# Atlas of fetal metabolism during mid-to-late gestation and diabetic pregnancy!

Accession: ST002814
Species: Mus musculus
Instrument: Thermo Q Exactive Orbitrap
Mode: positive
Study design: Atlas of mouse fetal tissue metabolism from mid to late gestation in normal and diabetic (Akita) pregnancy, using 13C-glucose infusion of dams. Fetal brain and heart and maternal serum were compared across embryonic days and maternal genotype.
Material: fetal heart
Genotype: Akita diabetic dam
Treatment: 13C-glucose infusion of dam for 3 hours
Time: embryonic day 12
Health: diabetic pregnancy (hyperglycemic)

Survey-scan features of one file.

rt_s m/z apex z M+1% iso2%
1378 222.185 2.1e4 - - -
1378 370.982 2.0e4 - - -
1378 423.249 2.0e4 - - -
1378 353.207 1.9e4 - - -
1378 384.221 1.9e4 - - -
1378 211.170 1.7e4 - - -
1378 242.248 1.7e4 - - -
1378 261.160 1.6e4 - - -
1378 174.149 1.5e4 - - -
1378 219.099 1.4e4 - - -
1378 177.128 1.4e4 - - -
1378 241.086 1.3e4 - - -
1378 264.196 1.3e4 - - -
1378 680.481 1.2e4 - - -
1378 269.186 1.2e4 - - -
1378 541.044 1.2e4 - - -
1378 188.165 1.2e4 - - -
1378 264.207 1.1e4 - - -
1378 251.176 1.1e4 - - -
1378 335.158 1.0e4 - - -
1378 218.154 1.0e4 - - -
1378 201.185 1.0e4 - - -
1378 193.170 9.3e3 - - -
1378 256.984 9.1e3 - - -
1378 209.165 8.8e3 - - -
1378 113.108 8.0e3 - - -
1378 190.144 6.9e3 - - -
1381 249.196 2.0e5 1 15 -
1381 236.074 7.3e4 - - -
1381 223.181 3.1e4 - - -
1381 180.102 2.6e4 - - -
1381 338.342 2.6e4 - - -
1381 433.357 2.4e4 - - -
1381 400.888 2.2e4 - - -
1381 616.177 1.9e4 1 42 -
1381 219.048 1.8e4 - - -
1381 284.295 1.5e4 - - -
1381 313.983 1.4e4 - - -
1381 181.134 1.3e4 - - -
1381 122.097 1.3e4 - - -
1381 208.181 1.2e4 - - -
1381 154.123 1.1e4 - - -
1381 226.123 1.1e4 - - -
1381 150.092 1.0e4 - - -
1381 164.107 8.4e3 - - -
1384 220.133 5.7e4 - - -
1384 169.134 4.2e4 - - -
1384 181.170 2.6e4 - - -
1384 236.201 2.5e4 - - -
1384 188.958 2.4e4 - - -
1384 245.201 2.1e4 - - -
1384 396.916 1.7e4 - - -
1384 139.123 1.6e4 - - -
1384 162.092 1.3e4 - - -
1384 167.155 1.2e4 - - -
1384 261.196 1.2e4 - - -
1384 313.321 1.0e4 - - -
1384 288.207 9.3e3 - - -
1384 250.191 8.7e3 - - -
1384 179.118 8.7e3 - - -
1384 111.092 7.3e3 - - -
1388 274.274 2.7e5 1 18 -
1388 195.186 2.7e4 - - -
1388 190.958 2.2e4 - - -
1388 226.159 1.6e4 - - -
1388 195.113 9.0e3 - - -
1388 515.987 7.3e3 - - -
1391 246.243 2.3e5 1 14 -
1391 218.212 8.0e4 1 13 -
1391 122.060 7.7e4 1 6 -
1391 158.097 2.4e4 - - -
1391 144.081 1.4e4 - - -
1391 198.092 1.4e4 - - -
1391 642.603 5.6e3 - - -
1391 338.884 4.4e3 - - -
1395 138.066 2.0e4 - - -
1395 184.170 1.9e4 - - -
1395 614.572 9.8e3 - - -
1395 198.055 7.6e3 - - -
1395 171.089 5.8e3 - - -
1395 147.055 5.6e3 - - -
1398 300.928 6.4e3 - - -
1405 186.953 6.8e3 - - -
1405 298.347 6.3e3 - - -
1409 270.315 7.7e3 - - -
1409 164.971 6.1e3 - - -
1409 171.120 5.6e3 - - -
1409 213.196 4.6e3 - - -
1413 151.033 6.1e3 - - -
1423 242.284 2.5e4 1 17 -
1423 219.149 9.1e3 - - -
1423 390.964 5.1e3 - - -
1427 214.253 1.8e4 - - -
1427 469.938 4.2e3 - - -
1431 178.986 2.6e4 - - -
1431 212.106 1.8e4 - - -
1431 217.082 4.0e3 - - -
1434 169.002 6.4e3 - - -
1438 391.960 1.9e4 - - -
1438 194.997 1.4e4 - - -
1438 214.984 6.7e3 - - -
1441 207.018 5.5e3 - - -
1441 296.258 5.1e3 - - -
1441 244.263 4.6e3 - - -
1441 243.195 4.2e3 - - -
1441 309.181 4.1e3 - - -
1445 193.002 3.6e4 - - -
1445 295.973 7.9e3 - - -
1445 220.178 5.7e3 - - -
1445 361.212 4.2e3 - - -
1445 215.212 3.9e3 - - -
1445 89.080 3.8e3 - - -
1445 195.138 3.7e3 - - -
1449 212.118 8.7e3 - - -
1449 196.013 7.3e3 - - -
1449 181.997 4.9e3 - - -
1449 229.127 4.1e3 - - -
1449 241.180 3.9e3 - - -
1449 246.170 3.5e3 - - -
1452 518.900 4.0e3 - - -
1456 210.028 6.0e3 - - -
1456 91.055 4.7e3 - - -
1460 262.165 4.1e3 - - -
1464 240.123 4.0e3 - - -
1464 286.238 3.6e3 - - -
1464 247.227 3.5e3 - - -
1467 513.945 3.8e3 - - -
1467 251.185 3.7e3 - - -
1471 139.075 4.4e3 - - -
1474 302.138 4.3e3 - - -
1474 257.222 4.2e3 - - -
1478 324.144 4.8e3 - - -
1478 182.009 4.5e3 - - -
1478 201.149 3.9e3 - - -
1482 212.130 2.8e4 - - -
1482 212.059 1.1e4 - - -
1482 361.175 4.7e3 - - -
1482 500.890 4.3e3 - - -
1482 283.225 3.6e3 - - -
1485 212.105 1.9e4 - - -
1485 135.117 6.2e3 - - -
1485 258.279 5.8e3 - - -
1485 310.201 3.6e3 - - -
1489 194.154 7.4e3 - - -
1489 309.181 4.4e3 - - -
1489 168.138 4.2e3 - - -
1489 138.091 4.1e3 - - -
1489 122.097 4.0e3 - - -
1493 319.166 4.8e3 - - -
1493 344.227 4.7e3 - - -
1493 405.300 4.4e3 - - -
1493 150.076 4.1e3 - - -
1496 193.144 4.8e3 - - -
1496 287.222 4.1e3 - - -
1500 212.105 1.9e4 - - -
1500 171.121 7.5e3 - - -
1500 271.166 5.3e3 - - -
1500 262.165 3.9e3 - - -
1503 538.013 5.5e3 - - -
1503 468.389 5.1e3 - - -
1503 495.934 4.7e3 - - -
1503 215.139 4.7e3 - - -
1503 347.196 4.4e3 - - -
1507 230.248 6.2e4 1 14 -
1507 304.300 1.8e4 - - -
1507 409.245 7.3e3 - - -
1507 460.035 4.2e3 - - -
1507 161.117 4.0e3 - - -
1510 243.195 4.4e3 - - -
1510 331.186 4.0e3 - - -
1510 170.082 3.9e3 - - -
1514 182.009 4.7e3 - - -
1514 380.173 4.5e3 - - -
1514 204.087 4.4e3 - - -
1514 237.186 4.3e3 - - -
1514 171.125 4.3e3 - - -
1514 260.149 4.1e3 - - -
1514 393.286 3.8e3 - - -
1517 526.432 5.0e3 - - -
1517 166.144 4.3e3 - - -
1521 223.169 4.5e3 - - -
1521 161.096 4.3e3 - - -
1521 269.211 4.3e3 - - -
1521 306.300 4.0e3 - - -
1521 241.145 4.0e3 - - -
1525 171.120 7.6e3 - - -
1525 380.337 4.3e3 - - -
1525 224.092 4.2e3 - - -
1528 327.078 5.0e3 - - -
1528 299.160 4.1e3 - - -
1528 129.091 3.9e3 - - -
1528 344.034 3.9e3 - - -
1532 91.055 6.5e3 - - -
1532 246.170 3.7e3 - - -
1535 202.217 3.1e4 - - -
1535 212.014 2.4e4 - - -
1535 228.269 1.2e4 - - -
1535 212.121 5.5e3 - - -
1535 452.395 5.0e3 - - -
1535 148.097 4.0e3 - - -
1535 245.211 3.9e3 - - -
1539 212.128 2.8e4 - - -
1539 268.154 4.9e3 - - -
1539 405.299 4.8e3 - - -
1539 89.072 4.7e3 - - -
1539 190.144 4.6e3 - - -
1539 192.139 3.6e3 - - -
1539 347.196 3.5e3 - - -
1542 171.121 7.5e3 - - -
1542 184.108 4.9e3 - - -
1542 194.129 4.4e3 - - -
1546 212.062 3.2e4 - - -
1546 227.164 4.6e3 - - -
1546 241.216 4.3e3 - - -
1546 330.217 3.7e3 - - -
1549 212.105 2.3e4 - - -
1549 171.088 1.1e4 - - -
1549 117.139 4.1e3 - - -
1553 229.127 5.0e3 - - -
1553 388.342 4.2e3 - - -
1557 138.091 3.9e3 - - -
1560 212.178 2.7e4 - - -
1560 171.105 6.4e3 - - -
1564 212.010 1.3e4 - - -
1564 212.052 1.3e4 - - -
1564 200.237 7.8e3 - - -
1567 214.217 1.2e4 - - -
1567 182.009 4.2e3 - - -
1571 212.106 2.6e4 - - -
1571 194.154 6.3e3 - - -
1571 238.200 5.0e3 - - -
1571 285.181 4.9e3 - - -
1571 89.080 3.7e3 - - -
1571 141.066 3.7e3 - - -
1571 242.139 3.6e3 - - -
1574 186.222 4.3e4 1 12 -
1574 158.191 2.9e4 - - -
1577 174.185 7.8e3 - - -
1577 213.196 7.7e3 - - -
1577 145.986 4.5e3 - - -
1577 103.087 4.2e3 - - -
1581 127.087 5.1e3 - - -
1588 260.149 4.5e3 - - -
1588 201.149 4.1e3 - - -
1592 257.222 4.7e3 - - -
1592 129.066 4.0e3 - - -
1592 188.165 3.7e3 - - -
1595 212.051 9.4e3 - - -
1595 150.076 4.0e3 - - -
1595 234.186 4.0e3 - - -
1599 380.173 3.8e3 - - -
1599 280.154 3.8e3 - - -
1602 182.009 3.6e3 - - -
1609 212.067 9.9e3 - - -
1609 129.091 4.1e3 - - -
1613 91.055 5.5e3 - - -
1613 166.144 4.6e3 - - -
1613 241.216 4.5e3 - - -
1613 283.226 4.1e3 - - -
1613 214.253 3.7e3 - - -
1616 171.172 9.6e3 - - -
1616 143.070 4.1e3 - - -
1619 212.176 3.1e4 - - -
1619 327.078 5.8e3 - - -
1619 268.154 4.0e3 - - -
1619 89.080 3.9e3 - - -
1619 237.185 3.9e3 - - -
1623 148.097 3.6e3 - - -
1630 212.129 3.7e4 - - -
1630 171.138 2.3e4 - - -
1630 262.944 5.0e3 - - -
1630 104.083 4.1e3 - - -
1633 199.097 3.6e3 - - -
1637 212.104 2.2e4 - - -
1637 212.116 1.2e4 - - -
1637 216.232 1.1e4 - - -
1637 171.090 7.4e3 - - -
1640 232.191 4.3e3 - - -
1640 223.169 3.7e3 - - -
1643 406.203 4.3e3 - - -
1643 167.082 3.6e3 - - -
1651 174.076 4.1e3 - - -
1654 287.222 4.2e3 - - -
1657 118.100 4.4e3 - - -
1668 212.013 2.8e4 - - -
1668 131.163 4.6e3 - - -
